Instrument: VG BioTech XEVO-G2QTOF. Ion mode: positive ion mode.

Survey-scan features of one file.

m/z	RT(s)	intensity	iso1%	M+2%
223.987	557	1.6e2	-	-
478.295	558	2.2e2	36	-
160.097	558	1.3e2	-	-
140.995	558	3.1e2	-	-
281.245	558	1.5e2	-	-
98.981	558	1.3e2	-	-
186.953	559	1.4e2	-	-
186.977	559	3.8e2	-	-
112.521	559	2.7e2	-	-
195.997	559	1.3e2	-	-
156.991	559	2.0e2	-	-
297.248	559	1.3e2	-	-
171.148	559	1.3e2	-	-
478.286	559	2.3e2	-	-
147.930	559	2.2e2	-	-
284.332	559	1.5e2	-	-
284.909	559	1.5e2	-	-
163.036	559	3.8e2	-	-
223.989	559	3.3e2	-	-
131.533	559	2.3e2	-	-
158.964	560	2.8e2	-	-
297.243	560	1.4e2	-	-
132.531	560	1.9e2	-	-
211.182	560	1.5e2	-	-
195.995	560	1.4e2	-	-
131.536	561	1.7e2	-	-
190.962	561	1.6e2	-	-
326.374	562	1.9e2	-	-
130.046	562	1.6e2	-	-
267.176	562	1.3e2	-	-
521.349	563	1.6e2	-	-
102.128	563	1.3e2	-	-
165.981	563	1.3e2	-	-
141.983	563	3.2e2	-	-
190.956	563	2.4e2	-	-
520.352	563	1.7e2	-	-
158.983	564	1.7e2	-	-
267.166	564	1.5e2	-	-
91.009	564	1.3e2	-	-
190.960	564	1.8e2	-	-
99.512	565	1.7e2	-	-
160.982	565	1.4e2	-	-
255.228	565	2.2e2	-	-
281.252	565	1.8e2	-	-
156.995	565	1.6e2	-	-
158.986	565	1.4e2	-	-
156.988	566	2.1e2	-	-
153.127	566	1.8e2	-	-
132.530	566	1.3e2	-	-
297.244	566	2.1e2	-	-
131.535	567	2.4e2	-	-
255.231	567	2.7e2	-	-
158.959	567	1.6e2	-	-
91.505	567	2.9e2	-	-
110.022	567	1.5e2	-	-
130.052	567	1.5e2	-	-
188.954	567	1.6e2	-	-
132.532	567	1.4e2	-	-
112.518	568	3.3e2	-	-
143.957	568	1.5e2	-	-
121.064	568	1.3e2	-	-
141.981	568	3.6e2	-	-
158.963	569	2.0e2	-	-
140.990	569	1.6e2	-	-
195.990	569	1.3e2	-	-
163.040	569	4.0e2	-	-
223.989	569	3.0e2	-	-
91.504	569	2.9e2	-	-
188.958	569	2.4e2	-	-
106.084	569	1.6e2	-	-
165.985	570	2.9e2	-	-
156.989	570	2.6e2	17	-
154.966	570	1.6e2	-	-
176.092	570	1.4e2	-	-
121.065	570	1.6e2	-	-
284.913	570	1.4e2	-	-
449.122	570	1.5e2	-	-
99.512	571	1.9e2	-	-
156.993	571	1.8e2	-	-
160.097	571	1.3e2	-	-
90.509	571	2.9e2	-	-
140.998	571	2.4e2	-	-
110.021	571	1.6e2	-	-
188.953	571	1.5e2	-	-
281.245	571	1.9e2	-	-
297.242	571	1.7e2	-	-
141.984	571	2.8e2	-	-
279.230	571	2.8e2	-	-
158.959	571	1.8e2	-	-
110.019	573	2.1e2	-	-
255.229	573	1.8e2	-	-
132.531	573	1.5e2	-	-
449.109	573	1.4e2	-	-
102.129	573	1.3e2	-	-
130.049	573	1.9e2	-	-
190.963	574	1.6e2	-	-
142.985	574	1.5e2	-	-
256.916	574	1.9e2	-	-
147.932	574	2.3e2	-	-
169.973	574	1.6e2	-	-
190.953	574	1.6e2	-	-
143.957	575	1.7e2	-	-
101.069	575	1.6e2	-	-
284.917	575	1.6e2	-	-
284.909	575	1.7e2	-	-
91.501	576	2.9e2	-	-
281.254	576	2.1e2	-	-
141.980	576	1.9e2	-	-
283.267	576	1.5e2	-	-
355.405	576	1.4e2	-	-
109.520	576	1.4e2	-	-
190.958	576	2.2e2	-	-
251.137	576	1.6e2	-	-
132.530	576	1.4e2	-	-
281.242	576	2.7e2	-	-
223.989	576	2.7e2	-	-
115.964	576	1.7e2	-	-
221.974	576	1.3e2	-	-
158.959	577	1.7e2	-	-
171.149	577	1.3e2	-	-
186.983	577	3.8e2	-	-
142.988	577	1.5e2	-	-
156.990	577	3.9e2	-	-
195.994	578	1.7e2	-	-
101.070	578	1.5e2	-	-
158.962	578	1.4e2	-	-
131.534	578	3.0e2	-	-
279.231	578	2.7e2	-	-
255.232	578	3.1e2	-	-
180.006	578	1.3e2	-	-
141.983	578	3.6e2	-	-
163.039	578	3.1e2	-	-
355.418	579	2.4e2	-	-
335.196	579	1.5e2	-	-
284.909	579	1.4e2	-	-
195.170	579	1.3e2	-	-
223.986	579	1.9e2	-	-
153.124	579	1.8e2	-	-
176.087	579	1.5e2	-	-
91.503	579	3.4e2	-	-
143.957	579	1.5e2	-	-
256.916	580	1.7e2	-	-
147.928	580	1.9e2	-	-
165.986	580	1.4e2	-	-
176.087	581	1.6e2	-	-
223.989	581	3.2e2	-	-
165.982	581	1.5e2	-	-
255.224	581	1.3e2	-	-
255.238	582	2.5e2	-	-
281.248	582	1.7e2	-	-
148.062	582	1.6e2	-	-
297.243	583	1.6e2	-	-
99.512	583	1.4e2	-	-
141.983	584	3.4e2	-	-
140.994	584	2.5e2	-	-
223.986	584	2.7e2	-	-
284.910	584	2.5e2	-	-
449.108	584	1.7e2	-	-
130.051	584	1.6e2	-	-
190.956	585	2.0e2	-	-
156.986	585	1.9e2	-	-
130.047	585	2.0e2	-	-
121.064	585	1.8e2	-	-
106.086	585	1.6e2	-	-
148.056	585	1.4e2	-	-
115.963	585	1.3e2	-	-
449.101	585	2.4e2	-	-
195.991	585	2.1e2	-	-
182.960	585	1.8e2	-	-
165.982	585	1.6e2	-	-
188.978	585	1.3e2	-	-
141.000	586	1.6e2	-	-
176.092	586	1.6e2	-	-
188.962	586	1.3e2	-	-
158.959	586	2.0e2	-	-
153.129	586	2.2e2	-	-
251.139	586	1.6e2	-	-
99.512	586	1.5e2	-	-
85.075	586	1.3e2	-	-
284.916	587	2.2e2	-	-
283.260	587	1.7e2	-	-
163.039	587	4.0e2	-	-
186.982	587	3.8e2	-	-
279.231	587	2.9e2	-	-
188.956	587	2.5e2	-	-
297.243	587	1.4e2	-	-
114.016	587	1.6e2	-	-
156.989	588	3.0e2	-	-
91.507	588	2.0e2	-	-
190.959	588	1.9e2	-	-
110.019	588	1.5e2	-	-
149.930	588	2.0e2	-	-
255.238	588	1.9e2	-	-
153.125	588	2.1e2	-	-
148.059	588	1.6e2	-	-
160.984	588	1.4e2	-	-
131.533	589	2.7e2	-	-
284.911	589	2.1e2	-	-
297.237	589	1.6e2	-	-
454.290	589	1.4e2	-	-
